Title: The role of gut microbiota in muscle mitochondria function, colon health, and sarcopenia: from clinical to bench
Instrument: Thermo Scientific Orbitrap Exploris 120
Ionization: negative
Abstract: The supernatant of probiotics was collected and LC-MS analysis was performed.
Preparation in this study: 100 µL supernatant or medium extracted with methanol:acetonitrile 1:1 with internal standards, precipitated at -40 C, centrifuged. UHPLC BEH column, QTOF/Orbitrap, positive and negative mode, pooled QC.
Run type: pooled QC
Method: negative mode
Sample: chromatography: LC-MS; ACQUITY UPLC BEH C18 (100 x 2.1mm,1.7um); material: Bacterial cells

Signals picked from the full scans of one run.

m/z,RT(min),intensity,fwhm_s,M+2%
429.2,1.98,1.3e6,5,-
424.2,1.98,9.6e5,4,-
348.2,1.98,7.1e5,3,-
127.1,1.98,4.1e5,5,-
294.1,1.98,3.6e5,4,-
618.4,1.98,3.6e5,3,-
420.2,1.98,3.1e5,3,-
121.0,1.98,2.6e5,34,-
267.1,1.98,2.4e5,5,-
670.4,1.98,1.8e5,12,-
139.1,1.98,1.3e5,7,-
639.2,1.98,1.2e5,3,-
409.2,1.99,1.7e6,5,-
311.2,1.99,1.6e6,5,-
141.0,1.99,1.3e6,28,-
287.1,1.99,1.2e6,5,-
408.1,1.99,8.6e5,3,-
437.3,1.99,8.2e5,3,-
407.2,1.99,7.6e5,6,-
151.1,1.99,7.3e5,5,-
265.1,1.99,6.9e5,5,-
289.1,1.99,4.7e5,6,-
332.1,1.99,4.5e5,4,-
550.2,1.99,3.6e5,3,-
251.1,1.99,2.8e5,6,-
497.3,1.99,2.3e5,3,-
323.1,1.99,1.7e5,5,-
118.0,1.99,1.3e5,21,-
256.2,1.99,1.3e5,13,-
544.3,1.99,1.2e5,13,-
539.3,1.99,1.2e5,3,-
572.3,1.99,1.0e5,7,-
481.3,2.00,1.5e6,3,-
199.1,2.00,1.2e6,5,-
236.1,2.00,9.1e5,3,-
273.0,2.00,7.9e5,5,-
307.1,2.00,6.9e5,4,-
185.2,2.00,6.8e5,4,-
358.2,2.00,6.1e5,13,-
375.2,2.00,5.4e5,14,-
553.2,2.00,4.8e5,4,-
439.3,2.00,3.4e5,8,-
517.2,2.00,3.3e5,3,-
498.1,2.00,2.3e5,3,-
443.2,2.00,2.3e5,6,-
272.1,2.00,2.2e5,7,-
604.4,2.00,2.2e5,4,-
270.1,2.00,2.0e5,11,-
511.3,2.00,2.0e5,6,-
286.2,2.00,1.9e5,5,-
414.2,2.00,1.4e5,11,-
138.0,2.00,1.1e5,4,-
733.4,2.00,9.4e4,4,-
444.2,2.01,4.0e5,4,-
120.0,2.01,3.4e5,5,-
285.1,2.01,2.8e5,6,-
463.2,2.01,2.0e5,5,-
485.2,2.01,1.7e5,5,-
400.2,2.01,1.5e5,5,-
150.0,2.01,1.4e5,3,-
162.0,2.02,2.6e6,5,-
148.0,2.02,2.4e6,5,-
360.2,2.02,9.7e5,4,-
186.1,2.02,7.3e5,9,-
241.1,2.02,5.7e5,5,-
70.0,2.02,3.9e5,3,-
396.1,2.02,3.9e5,3,-
398.2,2.02,1.6e5,8,-
622.3,2.02,1.3e5,4,-
347.1,2.02,1.2e5,5,-
284.3,2.02,1.1e5,11,-
531.3,2.02,1.1e5,4,-
224.2,2.02,9.3e4,5,-
334.2,2.03,1.8e6,3,-
453.3,2.03,1.3e6,5,-
303.2,2.03,1.1e6,5,-
280.1,2.03,6.0e5,4,-
250.1,2.03,3.9e5,3,-
489.2,2.03,3.7e5,5,-
435.2,2.03,2.4e5,6,-
491.2,2.03,1.8e5,5,-
338.2,2.03,1.8e5,3,-
564.3,2.03,1.5e5,5,-
449.3,2.03,1.3e5,11,-
96.0,2.03,1.2e5,13,-
359.2,2.03,1.2e5,5,-
110.0,2.03,1.2e5,3,-
522.3,2.03,1.1e5,4,-
469.1,2.03,1.0e5,3,-
636.3,2.03,9.8e4,4,-
406.1,2.04,2.6e6,4,-
214.1,2.04,1.1e6,3,-
175.1,2.04,6.5e5,5,-
442.1,2.04,6.5e5,3,-
198.1,2.04,6.4e5,6,-
202.1,2.04,5.9e5,6,-
410.2,2.04,4.1e5,7,-
584.4,2.04,3.9e5,2,-
319.9,2.04,3.8e5,3,-
586.4,2.04,2.9e5,5,-
